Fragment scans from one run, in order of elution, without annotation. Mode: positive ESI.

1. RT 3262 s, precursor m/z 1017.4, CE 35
	545.3 [52]
	584.8 [48]
	615.2 [27]
	634.1 [25]
	661.1 [64]
	665.4 [21]
	669.1 [50]
	671.4 [38]
	692.8 [45]
	694.5 [19]
	695.8 [25]
	707.6 [38]
	723.1 [27]
	764.3 [18]
	773.3 [47]
	796.6 [22]
	807.5 [75]
	819.5 [18]
	846.3 [71]
	855.7 [18]
	862.4 [64]
	969.4 [45]
	973.2 [21]
	981.0 [33]
	984.8 [67]
	988.2 [100]
	996.6 [77]
	999.6 [56]

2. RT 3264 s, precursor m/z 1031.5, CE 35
	292.9 [11]
	397.1 [28]
	417.3 [15]
	460.4 [17]
	502.6 [14]
	577.2 [59]
	599.4 [15]
	615.2 [19]
	620.9 [12]
	646.4 [6]
	703.3 [12]
	721.4 [8]
	723.6 [11]
	724.4 [11]
	739.3 [37]
	746.1 [7]
	810.3 [13]
	813.3 [11]
	821.3 [29]
	839.0 [14]
	857.2 [23]
	869.0 [6]
	982.8 [19]
	993.0 [30]
	995.5 [39]
	1012.6 [35]
	1013.4 [100]
	1015.4 [88]

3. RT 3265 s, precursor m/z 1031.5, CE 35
	506.3 [25]
	513.8 [14]
	573.2 [13]
	628.3 [17]
	698.4 [13]
	700.6 [15]
	706.6 [23]
	739.2 [9]
	747.1 [19]
	768.3 [21]
	786.6 [22]
	789.6 [17]
	840.6 [14]
	846.6 [12]
	851.2 [74]
	862.4 [42]
	865.4 [15]
	884.8 [13]
	909.1 [42]
	939.5 [21]
	961.0 [9]
	968.4 [47]
	988.5 [24]
	1000.2 [23]
	1002.4 [29]
	1009.9 [60]
	1014.3 [100]
	1015.4 [28]

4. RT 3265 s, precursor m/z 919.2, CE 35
	303.1 [74]
	465.1 [21]
	756.6 [8]
	757.2 [100]

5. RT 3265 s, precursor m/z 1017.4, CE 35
	351.1 [6]
	525.4 [14]
	527.1 [15]
	546.4 [12]
	597.3 [8]
	672.5 [30]
	708.8 [53]
	748.6 [21]
	765.1 [19]
	771.6 [6]
	895.8 [8]
	900.9 [8]
	928.9 [18]
	935.7 [24]
	950.7 [22]
	967.8 [56]
	971.3 [21]
	972.6 [20]
	984.1 [100]
	996.0 [18]
	998.2 [35]
	999.4 [28]

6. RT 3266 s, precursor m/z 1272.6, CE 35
	637.2 [38]
	655.3 [10]
	656.5 [46]
	771.5 [49]
	916.5 [21]
	936.6 [54]
	948.0 [93]
	1077.8 [9]
	1110.4 [12]
	1215.0 [38]
	1222.4 [55]
	1228.7 [36]
	1239.3 [90]
	1254.3 [100]

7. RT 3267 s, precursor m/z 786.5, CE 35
	222.1 [4]
	457.2 [3]
	472.3 [3]
	473.3 [38]
	474.3 [100]
	515.4 [4]
	532.5 [3]
	533.4 [5]
	534.4 [7]
	582.5 [4]
	584.1 [3]
	596.4 [7]
	668.4 [3]
	750.5 [14]
	767.5 [26]
	768.5 [36]
	769.6 [2]

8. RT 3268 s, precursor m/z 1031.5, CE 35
	366.4 [61]
	382.0 [23]
	415.1 [23]
	449.8 [29]
	456.3 [36]
	475.3 [65]
	530.3 [21]
	537.4 [17]
	545.0 [35]
	578.2 [100]
	584.4 [25]
	587.1 [18]
	647.9 [18]
	669.4 [80]
	709.2 [18]
	733.4 [28]
	835.5 [37]
	853.9 [37]
	862.2 [25]
	870.2 [67]
	895.3 [18]
	912.5 [25]
	916.8 [22]
	941.7 [32]
	973.7 [33]
	996.4 [29]
	1014.1 [78]
	1031.6 [63]

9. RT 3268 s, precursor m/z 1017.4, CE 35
	558.2 [17]
	599.5 [25]
	609.5 [17]
	620.0 [17]
	659.2 [38]
	708.0 [18]
	709.2 [39]
	763.5 [49]
	796.5 [16]
	807.5 [30]
	812.5 [65]
	815.7 [19]
	868.5 [22]
	889.4 [70]
	908.7 [22]
	925.8 [13]
	936.3 [53]
	938.2 [100]
	955.3 [55]
	973.7 [13]
	985.5 [38]
	987.5 [34]
	989.5 [19]
	996.9 [27]
	998.6 [53]
	999.5 [53]
	1002.8 [81]

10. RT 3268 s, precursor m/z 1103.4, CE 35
	381.2 [3]
	427.4 [3]
	437.3 [3]
	455.2 [3]
	469.2 [21]
	487.2 [100]
	615.4 [2]
	631.1 [6]
	649.0 [46]
	779.2 [6]
	795.3 [2]
	810.6 [3]
	811.3 [6]
	922.8 [4]
	923.4 [2]
	941.0 [93]
	941.7 [2]
	1084.4 [4]
	1085.4 [3]

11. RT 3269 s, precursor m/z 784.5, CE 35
	471.3 [9]
	472.2 [12]
	473.3 [10]
	474.3 [3]
	498.3 [3]
	514.3 [11]
	528.4 [2]
	531.8 [3]
	532.5 [12]
	545.4 [5]
	582.4 [7]
	583.4 [5]
	584.6 [2]
	748.5 [10]
	749.5 [2]
	766.4 [100]
	767.5 [7]

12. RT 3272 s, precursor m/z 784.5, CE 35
	222.0 [3]
	471.2 [13]
	472.3 [20]
	473.3 [14]
	474.3 [2]
	498.2 [3]
	514.3 [11]
	527.4 [3]
	531.5 [2]
	532.4 [11]
	533.5 [2]
	545.3 [10]
	563.4 [2]
	582.3 [8]
	583.4 [7]
	747.7 [4]
	748.5 [17]
	749.4 [3]
	765.5 [15]
	766.5 [100]
	767.6 [9]

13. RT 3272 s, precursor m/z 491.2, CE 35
	197.0 [4]
	199.1 [4]
	203.1 [5]
	218.8 [9]
	222.9 [4]
	239.3 [3]
	261.1 [3]
	271.1 [18]
	281.1 [13]
	291.4 [3]
	299.1 [100]
	317.1 [33]
	329.3 [3]
	346.3 [3]
	373.6 [3]
	395.3 [3]
	409.1 [3]
	412.0 [3]
	413.5 [4]
	416.1 [3]
	427.6 [4]
	433.5 [3]
	445.1 [5]
	446.5 [7]
	456.3 [3]
	473.3 [40]
	474.3 [4]
	481.9 [23]

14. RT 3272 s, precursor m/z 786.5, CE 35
	222.1 [5]
	457.2 [2]
	473.3 [55]
	474.3 [100]
	475.3 [2]
	499.4 [2]
	514.4 [3]
	515.4 [10]
	516.5 [3]
	529.5 [2]
	532.3 [3]
	533.3 [5]
	534.3 [8]
	546.3 [6]
	547.6 [3]
	582.5 [4]
	583.4 [5]
	584.3 [8]
	585.4 [2]
	596.4 [13]
	749.5 [12]
	750.5 [22]
	751.5 [2]
	767.4 [63]
	768.4 [62]

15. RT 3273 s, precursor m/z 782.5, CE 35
	333.2 [2]
	453.4 [5]
	471.2 [100]
	472.3 [9]
	514.3 [6]
	530.5 [7]
	532.5 [6]
	580.3 [2]
	581.4 [2]
	602.2 [2]
	620.5 [3]
	693.2 [2]
	746.6 [5]
	763.7 [9]
	764.5 [56]
	765.6 [9]

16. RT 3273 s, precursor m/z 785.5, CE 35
	222.1 [2]
	471.2 [4]
	472.3 [8]
	473.3 [11]
	474.3 [5]
	498.4 [4]
	499.5 [2]
	514.4 [11]
	515.3 [6]
	527.3 [3]
	528.4 [4]
	532.3 [19]
	533.3 [5]
	545.4 [10]
	546.5 [5]
	563.2 [2]
	582.6 [8]
	583.5 [8]
	584.4 [5]
	748.4 [24]
	749.5 [20]
	750.5 [3]
	766.5 [100]
	767.4 [67]
	768.5 [5]

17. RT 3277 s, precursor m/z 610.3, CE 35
	222.1 [5]
	358.2 [6]
	360.3 [10]
	430.4 [3]
	471.2 [3]
	472.4 [6]
	473.3 [97]
	474.4 [2]
	521.2 [9]
	522.4 [3]
	535.3 [4]
	539.3 [9]
	574.3 [3]
	592.4 [100]
	593.3 [56]
	594.5 [6]

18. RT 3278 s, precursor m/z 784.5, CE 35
	222.0 [4]
	471.2 [11]
	472.2 [21]
	473.4 [9]
	474.5 [3]
	496.3 [3]
	498.4 [3]
	514.3 [16]
	527.5 [2]
	531.5 [3]
	532.4 [18]
	533.5 [2]
	545.4 [8]
	563.5 [3]
	582.3 [7]
	583.4 [8]
	584.6 [2]
	621.6 [2]
	738.3 [3]
	747.3 [4]
	748.4 [45]
	749.5 [6]
	765.6 [30]
	766.5 [100]
	767.5 [11]

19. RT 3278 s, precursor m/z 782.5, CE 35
	333.2 [4]
	453.3 [3]
	471.2 [100]
	472.3 [10]
	473.4 [3]
	496.1 [4]
	514.4 [11]
	530.3 [9]
	531.5 [2]
	532.4 [9]
	580.4 [5]
	581.3 [3]
	582.6 [3]
	585.5 [2]
	602.5 [6]
	620.5 [6]
	736.4 [3]
	738.4 [2]
	746.4 [15]
	747.6 [4]
	764.4 [98]
	765.5 [15]

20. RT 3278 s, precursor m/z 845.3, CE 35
	282.0 [16]
	331.1 [18]
	359.8 [18]
	380.4 [25]
	470.3 [19]
	505.5 [24]
	524.9 [17]
	529.5 [36]
	603.6 [24]
	606.1 [19]
	632.7 [42]
	635.4 [36]
	647.3 [34]
	652.6 [23]
	681.8 [29]
	682.6 [55]
	686.5 [19]
	716.4 [24]
	750.3 [33]
	773.5 [17]
	797.1 [42]
	799.4 [17]
	801.0 [36]
	809.2 [16]
	816.5 [24]
	823.6 [19]
	826.4 [100]
	827.5 [58]

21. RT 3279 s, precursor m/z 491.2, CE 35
	191.1 [8]
	215.1 [6]
	227.2 [7]
	239.2 [8]
	253.2 [10]
	255.2 [23]
	257.3 [14]
	271.2 [11]
	281.2 [21]
	289.3 [7]
	296.5 [9]
	299.0 [100]
	317.2 [54]
	329.3 [11]
	377.4 [9]
	401.3 [11]
	402.2 [9]
	403.5 [20]
	405.5 [8]
	417.5 [16]
	427.0 [6]
	428.4 [8]
	431.5 [8]
	447.2 [13]
	455.3 [11]
	473.0 [74]
	473.9 [17]
	481.9 [32]

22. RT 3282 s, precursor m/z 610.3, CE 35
	222.1 [5]
	358.3 [4]
	360.2 [8]
	430.4 [3]
	471.3 [2]
	473.2 [84]
	521.3 [9]
	522.3 [3]
	535.2 [3]
	539.4 [6]
	592.4 [100]
	593.4 [49]
	594.5 [5]

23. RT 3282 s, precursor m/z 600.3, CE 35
	179.0 [52]
	215.1 [2]
	233.0 [8]
	245.2 [3]
	272.1 [3]
	275.3 [19]
	291.0 [6]
	293.1 [33]
	308.1 [100]
	333.3 [2]
	351.1 [3]
	368.2 [19]
	408.4 [2]
	453.4 [77]
	471.2 [53]
	512.3 [2]
	519.3 [4]
	525.3 [10]
	553.8 [2]
	569.4 [2]
	577.1 [3]
	582.0 [14]
	582.7 [4]
	591.1 [3]

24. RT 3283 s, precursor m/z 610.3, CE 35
	222.1 [36]
	236.0 [3]
	261.2 [2]
	303.5 [2]
	360.3 [100]
	361.3 [4]
	373.3 [3]
	374.3 [7]
	391.3 [7]
	473.2 [5]
	474.3 [10]
	475.3 [12]
	523.3 [3]
	593.3 [11]
	594.4 [53]
	595.4 [38]
	596.4 [4]

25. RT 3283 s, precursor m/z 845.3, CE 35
	291.9 [23]
	352.6 [17]
	417.3 [19]
	441.3 [27]
	545.1 [30]
	562.0 [41]
	567.4 [21]
	592.5 [23]
	606.1 [33]
	617.9 [73]
	627.3 [17]
	634.3 [21]
	635.2 [44]
	651.5 [35]
	652.2 [86]
	653.3 [58]
	668.4 [30]
	673.9 [19]
	697.3 [35]
	701.1 [24]
	728.3 [50]
	768.0 [26]
	783.5 [73]
	797.9 [28]
	799.5 [25]
	826.6 [98]
	827.2 [100]
	828.6 [27]

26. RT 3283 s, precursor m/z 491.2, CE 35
	163.0 [6]
	173.0 [10]
	178.9 [6]
	201.2 [6]
	224.9 [7]
	253.3 [8]
	255.2 [10]
	271.1 [21]
	285.1 [10]
	291.0 [16]
	291.9 [5]
	297.2 [8]
	299.1 [100]
	317.0 [56]
	322.1 [9]
	345.1 [6]
	420.6 [8]
	423.0 [8]
	442.6 [11]
	445.3 [11]
	455.6 [13]
	459.0 [7]
	467.4 [7]
	468.1 [12]
	472.3 [19]
	473.3 [93]
	479.5 [12]
	481.7 [24]

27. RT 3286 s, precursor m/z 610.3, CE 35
	222.2 [3]
	358.2 [2]
	360.2 [9]
	430.2 [2]
	471.2 [2]
	473.2 [73]
	521.3 [5]
	522.2 [2]
	535.3 [4]
	539.3 [5]
	574.3 [2]
	575.6 [2]
	592.3 [100]
	593.4 [40]
	594.4 [5]

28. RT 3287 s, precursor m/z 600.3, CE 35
	179.0 [34]
	215.1 [2]
	233.1 [6]
	275.2 [19]
	291.2 [5]
	293.1 [22]
	308.1 [79]
	351.3 [3]
	368.3 [22]
	453.2 [57]
	454.3 [3]
	460.8 [3]
	471.2 [100]
	504.3 [3]
	519.1 [2]
	525.5 [5]
	542.3 [4]
	582.2 [22]
	583.3 [3]
	591.2 [2]

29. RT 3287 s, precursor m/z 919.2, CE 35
	303.1 [64]
	465.1 [19]
	756.5 [7]
	757.2 [100]

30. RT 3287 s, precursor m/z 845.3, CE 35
	267.3 [15]
	450.3 [15]
	489.1 [24]
	609.3 [39]
	616.9 [26]
	617.5 [18]
	624.2 [28]
	628.4 [29]
	652.5 [61]
	660.3 [39]
	670.5 [18]
	682.5 [100]
	683.4 [19]
	700.6 [36]
	725.1 [26]
	725.8 [16]
	754.5 [53]
	765.4 [26]
	780.7 [27]
	784.5 [16]
	797.8 [31]
	799.2 [18]
	800.5 [19]
	812.5 [32]
	820.6 [98]
	826.2 [50]
	827.3 [88]
	831.9 [35]

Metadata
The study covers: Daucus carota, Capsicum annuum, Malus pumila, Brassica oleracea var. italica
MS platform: LTQ-FT (Thermo Fisher Scientific)
This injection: isolate: KDRI2022_SE62_KP006; tissue: fruit; organism: Solanum melongena
Dataset: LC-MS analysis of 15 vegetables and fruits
